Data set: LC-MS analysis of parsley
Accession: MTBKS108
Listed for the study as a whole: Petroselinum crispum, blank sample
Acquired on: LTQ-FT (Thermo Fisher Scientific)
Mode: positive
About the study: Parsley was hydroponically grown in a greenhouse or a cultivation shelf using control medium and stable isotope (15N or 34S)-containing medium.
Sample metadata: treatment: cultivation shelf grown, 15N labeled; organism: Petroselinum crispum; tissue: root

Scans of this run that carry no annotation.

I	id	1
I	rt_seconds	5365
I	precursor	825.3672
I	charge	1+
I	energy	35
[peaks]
271.0690, 1.00
313.2258, 0.06
403.1796, 0.04
512.5539, 0.05
513.4295, 0.06
675.4294, 0.09
693.3475, 0.69
807.5967, 0.06

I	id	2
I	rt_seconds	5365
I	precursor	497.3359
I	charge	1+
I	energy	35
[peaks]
185.1135, 0.30
479.4095, 1.00

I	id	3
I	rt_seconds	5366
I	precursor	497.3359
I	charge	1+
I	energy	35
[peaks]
185.0559, 0.40
186.0609, 0.03
479.4138, 1.00
480.4716, 0.42

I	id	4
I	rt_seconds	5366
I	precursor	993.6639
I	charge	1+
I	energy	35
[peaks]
479.4932, 0.43
496.8257, 0.11
497.4497, 1.00
511.5682, 0.08
601.4958, 0.07

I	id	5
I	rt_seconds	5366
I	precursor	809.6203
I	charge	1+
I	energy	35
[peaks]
313.3403, 0.09
419.4421, 0.13
479.5034, 0.03
497.5182, 1.00

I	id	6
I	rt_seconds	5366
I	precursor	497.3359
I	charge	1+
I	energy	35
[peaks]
185.0347, 0.37
186.0905, 0.13
187.0790, 0.04
480.4544, 1.00
481.4258, 0.56

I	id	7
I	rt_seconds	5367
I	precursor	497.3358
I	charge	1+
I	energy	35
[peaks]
185.1248, 0.30
479.4468, 1.00

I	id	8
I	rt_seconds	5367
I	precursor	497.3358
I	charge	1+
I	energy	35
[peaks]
185.0735, 0.40
479.4646, 1.00
480.4559, 0.35

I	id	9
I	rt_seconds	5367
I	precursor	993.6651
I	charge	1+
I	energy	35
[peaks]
479.4297, 0.39
497.3770, 1.00
511.4212, 0.04
601.3711, 0.07

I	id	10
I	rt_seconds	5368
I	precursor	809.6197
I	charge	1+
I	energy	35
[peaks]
313.3373, 0.10
419.3530, 0.16
497.4190, 1.00

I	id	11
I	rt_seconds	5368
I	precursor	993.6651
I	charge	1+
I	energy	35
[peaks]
479.4725, 0.42
480.5526, 0.05
497.4340, 1.00
498.4909, 0.14
511.5153, 0.06
601.3354, 0.09

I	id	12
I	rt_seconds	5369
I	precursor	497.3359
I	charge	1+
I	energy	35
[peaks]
185.0049, 0.35
479.4176, 1.00

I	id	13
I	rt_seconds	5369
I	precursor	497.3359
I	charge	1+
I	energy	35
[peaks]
185.1080, 0.36
479.4799, 1.00
480.4804, 0.30

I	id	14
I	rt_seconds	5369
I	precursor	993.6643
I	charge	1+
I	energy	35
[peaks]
479.3854, 0.49
496.8442, 0.19
497.5238, 1.00
511.4696, 0.10
601.4729, 0.09

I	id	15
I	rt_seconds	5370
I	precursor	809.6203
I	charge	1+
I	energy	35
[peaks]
313.3578, 0.10
419.4766, 0.16
497.4771, 1.00

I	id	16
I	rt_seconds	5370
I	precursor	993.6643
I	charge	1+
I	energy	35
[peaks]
479.4594, 0.39
480.5265, 0.06
497.4490, 1.00
498.4146, 0.14
511.5392, 0.06
601.3419, 0.10

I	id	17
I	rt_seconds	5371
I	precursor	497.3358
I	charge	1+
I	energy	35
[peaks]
185.1109, 0.31
479.4272, 1.00

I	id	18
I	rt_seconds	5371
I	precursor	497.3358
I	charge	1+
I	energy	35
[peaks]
185.0357, 0.35
479.4710, 1.00
480.4956, 0.25

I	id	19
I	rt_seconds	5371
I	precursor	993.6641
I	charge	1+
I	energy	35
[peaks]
479.3959, 0.42
497.3448, 1.00
511.4470, 0.07
601.2494, 0.06

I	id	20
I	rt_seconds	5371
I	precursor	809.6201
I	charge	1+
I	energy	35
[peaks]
419.4517, 0.17
496.7496, 0.08
497.4963, 1.00
791.7670, 0.03

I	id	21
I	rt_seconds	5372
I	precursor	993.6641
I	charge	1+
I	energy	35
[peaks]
479.4618, 0.34
480.4826, 0.06
497.3951, 1.00
498.4593, 0.15
511.4401, 0.06
601.3511, 0.09

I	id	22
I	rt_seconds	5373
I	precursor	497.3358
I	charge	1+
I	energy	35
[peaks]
184.9978, 0.32
479.4346, 1.00

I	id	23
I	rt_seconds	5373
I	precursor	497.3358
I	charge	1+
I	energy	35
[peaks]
185.0438, 0.43
479.4717, 1.00
480.4672, 0.31

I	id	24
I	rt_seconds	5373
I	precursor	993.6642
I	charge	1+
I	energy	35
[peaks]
479.4321, 0.38
497.3805, 1.00
511.4916, 0.07
601.2515, 0.06

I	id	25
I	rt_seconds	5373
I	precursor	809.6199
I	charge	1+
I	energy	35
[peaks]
313.3477, 0.10
419.3945, 0.15
497.4276, 1.00

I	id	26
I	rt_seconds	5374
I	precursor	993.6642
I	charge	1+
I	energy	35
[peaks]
479.4618, 0.39
480.5502, 0.06
497.4156, 1.00
498.3937, 0.14
511.4500, 0.08
601.3798, 0.09

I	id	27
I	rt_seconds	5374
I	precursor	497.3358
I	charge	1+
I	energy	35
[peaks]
185.0531, 0.30
479.4266, 1.00

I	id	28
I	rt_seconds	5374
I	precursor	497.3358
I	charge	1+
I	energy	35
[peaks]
185.0139, 0.41
479.4764, 1.00
480.4791, 0.37

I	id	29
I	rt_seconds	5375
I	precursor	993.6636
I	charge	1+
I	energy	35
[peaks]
479.5356, 0.39
496.6904, 0.11
497.4705, 1.00
511.4799, 0.06
601.4764, 0.07

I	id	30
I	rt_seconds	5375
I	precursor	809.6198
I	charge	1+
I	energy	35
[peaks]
313.3839, 0.45
419.4056, 1.00
437.4698, 0.09
463.4814, 0.03
479.5023, 0.16
496.8939, 0.67
791.7711, 0.13

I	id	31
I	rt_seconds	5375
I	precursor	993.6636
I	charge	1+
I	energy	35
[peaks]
479.4423, 0.37
480.5151, 0.06
497.4530, 1.00
498.4325, 0.14
511.4891, 0.06
601.4349, 0.08

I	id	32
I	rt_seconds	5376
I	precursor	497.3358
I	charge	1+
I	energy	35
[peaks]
185.0980, 0.30
479.4505, 1.00

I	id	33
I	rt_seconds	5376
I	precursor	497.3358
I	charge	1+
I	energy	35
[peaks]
185.0358, 0.40
186.0879, 0.04
479.4794, 1.00
480.4842, 0.40

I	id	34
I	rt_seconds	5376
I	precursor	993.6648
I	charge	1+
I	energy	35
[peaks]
478.8420, 0.05
479.4504, 0.35
497.3979, 1.00
511.5248, 0.06
601.4988, 0.06

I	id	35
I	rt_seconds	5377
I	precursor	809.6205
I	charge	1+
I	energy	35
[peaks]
419.3763, 0.17
479.4187, 0.03
497.4434, 1.00
791.6465, 0.03

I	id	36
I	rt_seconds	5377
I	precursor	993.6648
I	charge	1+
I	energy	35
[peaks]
479.4588, 0.39
480.5054, 0.09
497.4542, 1.00
498.4265, 0.17
511.4589, 0.06
601.3055, 0.09

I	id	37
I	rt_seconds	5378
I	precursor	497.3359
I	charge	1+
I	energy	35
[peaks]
185.0548, 0.30
479.4458, 1.00

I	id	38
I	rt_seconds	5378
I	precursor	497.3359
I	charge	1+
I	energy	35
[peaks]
185.0241, 0.42
186.1402, 0.03
479.4626, 1.00
480.4511, 0.44

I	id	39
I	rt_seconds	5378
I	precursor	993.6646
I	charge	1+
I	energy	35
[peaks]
479.4311, 0.37
497.3921, 1.00
511.5184, 0.05
601.5149, 0.06

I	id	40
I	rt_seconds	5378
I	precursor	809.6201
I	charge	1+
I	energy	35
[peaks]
419.3774, 0.17
497.4565, 1.00
